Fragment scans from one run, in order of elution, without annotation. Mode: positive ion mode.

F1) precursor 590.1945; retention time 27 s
152.057	391
260.080	34
278.088	133
296.099	956
297.101	127
440.143	32
458.152	999
459.156	210
460.154	37

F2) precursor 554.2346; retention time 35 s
120.081	33
166.087	74
178.086	40
264.123	145
282.133	43
292.118	305
293.120	50
310.128	999
311.132	169
328.139	207
329.142	38

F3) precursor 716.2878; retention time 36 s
166.086	62
178.087	36
244.095	62
264.124	50
292.118	199
293.121	34
310.129	999
311.132	155
454.171	39
472.181	719
473.184	183
490.194	106

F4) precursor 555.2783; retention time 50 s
86.097	54
150.090	41
164.108	128
168.101	46
196.096	40
196.134	230
212.129	60
216.120	35
229.152	66
230.138	224
231.170	165
307.165	164
309.181	999
310.183	148
311.195	60
321.182	34
339.191	209
340.194	47
355.184	70
357.202	349
358.207	92
375.214	252
376.220	81
392.193	114
517.239	98
519.253	125
537.264	98
538.273	35

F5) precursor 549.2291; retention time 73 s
116.073	97
132.103	38
134.097	105
145.050	41
162.092	49
164.106	92
192.065	70
197.129	73
212.131	61
220.059	36
225.124	36
228.121	45
229.154	135
230.139	215
243.135	119
287.135	46
303.135	171
307.165	999
333.145	116
337.175	91
338.188	45
351.156	45
355.188	174
369.162	40
373.200	139
392.193	188
517.239	213
535.251	96

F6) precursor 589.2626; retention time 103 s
120.082	132
150.089	151
196.099	73
198.093	97
216.122	71
244.097	60
265.157	77
341.155	57
343.164	999
344.169	286
373.176	149
391.188	241
392.191	112
409.204	130
571.251	52

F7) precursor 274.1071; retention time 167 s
103.055	59
108.045	48
114.103	56
119.050	107
147.044	999
148.044	30
195.091	185
218.117	47

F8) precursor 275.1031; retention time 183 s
118.065	54
128.063	39
129.071	82
130.064	90
142.064	38
146.062	32
147.045	66
155.071	32
156.082	551
157.086	50
159.091	136
160.095	33
167.073	53
168.081	126
170.060	51
184.076	999
185.081	106
186.082	32
188.069	32
194.062	40
198.053	32
202.086	385
203.085	61
212.071	41
240.065	58

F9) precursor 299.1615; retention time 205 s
114.103	57
130.097	70
147.045	90
147.124	586
155.094	62
173.104	193
175.038	62
185.073	52
201.054	115
207.081	136
211.087	97
235.075	210
236.081	62
250.062	63
252.079	94
262.062	51
263.071	208
265.084	117
267.101	150
277.085	133
278.058	999
279.062	187
280.072	55
283.108	90
293.080	910
294.085	157
295.097	507
296.101	102

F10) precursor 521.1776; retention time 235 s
233.073	74
251.082	172
261.066	121
262.073	30
279.076	999
280.079	228
309.089	115
327.098	181
328.102	37
489.149	79
490.155	33

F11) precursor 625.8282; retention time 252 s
455.987	31
477.986	59
540.005	95
541.008	87
558.019	37
559.021	35
622.029	581
623.032	999
624.032	180

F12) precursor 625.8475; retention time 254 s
393.971	31
477.988	38
540.007	82
541.007	74
558.018	34
559.020	33
622.029	368
623.032	999
624.034	149

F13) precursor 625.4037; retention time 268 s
477.990	51
540.006	111
558.016	40
622.029	999
623.032	253

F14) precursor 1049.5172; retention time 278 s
70.067	63
101.073	55
110.071	86
173.131	110
201.124	90
215.142	197
252.112	64
283.141	72
323.151	52
354.178	68
422.216	66
467.231	70
939.961	52
948.957	999
949.456	711
949.960	501
950.457	222
950.963	146
954.950	48
983.485	49
999.487	53
999.987	73
1000.482	81
1040.023	67
1041.002	90
1049.516	694

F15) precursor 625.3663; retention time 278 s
393.971	31
477.991	46
540.005	120
558.017	37
622.029	999
623.031	261

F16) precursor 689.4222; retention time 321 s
70.066	31
175.149	103
259.207	44
330.281	56
347.310	51
359.305	51
425.317	999
426.322	293
427.331	157
437.317	79
438.321	33
455.328	217
456.325	54
473.333	38
491.353	88
619.403	30
622.035	34
635.403	51
653.400	141
654.403	73
671.412	88
672.418	50
689.417	106

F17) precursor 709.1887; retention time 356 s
58.046	79
73.031	211
80.057	191
87.046	174
89.062	676
90.065	44
102.069	463
111.074	48
113.060	46
115.077	41
117.093	71
124.082	540
131.071	68
133.087	999
134.091	82
144.078	115
146.096	332
155.101	111
166.092	104
168.109	111
175.097	56
177.114	421
178.119	35
188.105	90
190.122	57
210.119	46
221.140	107
232.130	37

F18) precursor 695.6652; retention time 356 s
58.045	80
73.031	126
80.057	202
87.046	148
89.062	552
102.070	496
111.074	42
113.062	36
115.077	42
117.093	73
124.082	632
131.071	62
133.088	999
134.090	72
137.065	34
144.079	147
146.096	366
155.101	140
159.103	44
166.093	89
168.109	109
175.097	51
177.114	455
178.118	55
188.105	50
190.121	38
221.141	118
569.320	31

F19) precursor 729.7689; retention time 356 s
73.030	117
80.057	149
87.046	135
89.062	520
102.070	413
111.074	37
113.060	48
117.092	84
124.083	541
131.071	69
133.087	999
134.091	70
137.065	40
144.079	135
146.096	323
155.102	108
159.104	50
166.091	123
168.110	113
175.097	39
177.113	467
178.117	40
188.107	64
190.122	49
199.126	34
210.119	48
221.140	119
265.164	40

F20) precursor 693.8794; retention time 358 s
58.045	76
73.031	152
80.056	166
87.046	136
89.061	539
90.064	36
102.069	466
111.074	36
113.061	52
115.077	44
117.092	66
124.082	539
131.071	70
133.087	999
134.090	64
144.079	109
146.095	406
155.101	107
159.103	38
166.091	122
168.109	112
175.097	51
177.113	429
188.105	53
190.121	71
199.127	45
210.118	36
221.140	117

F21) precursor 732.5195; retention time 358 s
73.031	119
80.056	162
87.046	132
89.061	563
102.069	479
111.073	46
113.061	44
115.077	48
117.092	81
124.082	570
131.071	71
133.087	999
134.091	60
144.078	132
146.095	371
155.101	105
159.102	50
166.091	135
168.109	110
177.113	455
178.115	34
188.104	72
190.122	57
210.118	59
219.122	42
221.139	120
232.130	37
375.198	34

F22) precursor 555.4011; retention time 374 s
150.090	88
175.149	253
176.148	53
259.205	51
330.277	123
347.305	88
425.317	999
426.318	323
427.322	101
455.324	167
456.335	66
473.337	169
474.339	59
491.350	84
509.357	159
510.374	77

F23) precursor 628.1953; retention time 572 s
73.048	108
149.045	67
167.054	99
223.064	548
224.063	115
225.043	242
226.042	70
266.999	131
281.049	130
285.008	323
286.013	123
287.007	64
297.084	103
299.063	368
300.061	163
341.020	66
355.071	999
356.071	423
357.069	159
358.066	46
359.028	405
360.032	71
361.029	62
371.100	201
372.102	78
373.081	72
429.092	130
430.089	70

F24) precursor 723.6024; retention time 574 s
723.602	999

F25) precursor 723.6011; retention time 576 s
603.539	6
723.601	999

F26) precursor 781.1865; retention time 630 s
184.073	999
299.062	44
355.067	67
357.070	64
781.188	396

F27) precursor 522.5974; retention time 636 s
190.901	108
522.597	999

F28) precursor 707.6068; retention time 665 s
203.054	12
705.594	29
707.607	999

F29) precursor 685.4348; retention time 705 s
295.899	6
685.436	999

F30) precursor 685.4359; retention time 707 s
685.436	999

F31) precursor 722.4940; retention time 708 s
495.266	92
496.271	31
551.330	126
552.330	48
607.391	114
608.394	39
663.454	90
664.460	34
685.436	999
686.439	214

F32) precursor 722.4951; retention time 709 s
495.266	98
551.330	122
552.330	46
607.394	124
608.400	45
663.451	76
685.436	999
686.437	257

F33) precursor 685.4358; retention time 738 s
295.895	37
685.437	999

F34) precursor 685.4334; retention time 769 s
683.435	38
685.437	999

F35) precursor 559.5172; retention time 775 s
123.044	54
559.518	999

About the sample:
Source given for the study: food metagenome
Acquired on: maXis
Method: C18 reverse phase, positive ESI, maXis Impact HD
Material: beverage
Extract: ethanol-water
Dataset: GFOP - Food - Plate1-26;28
MassIVE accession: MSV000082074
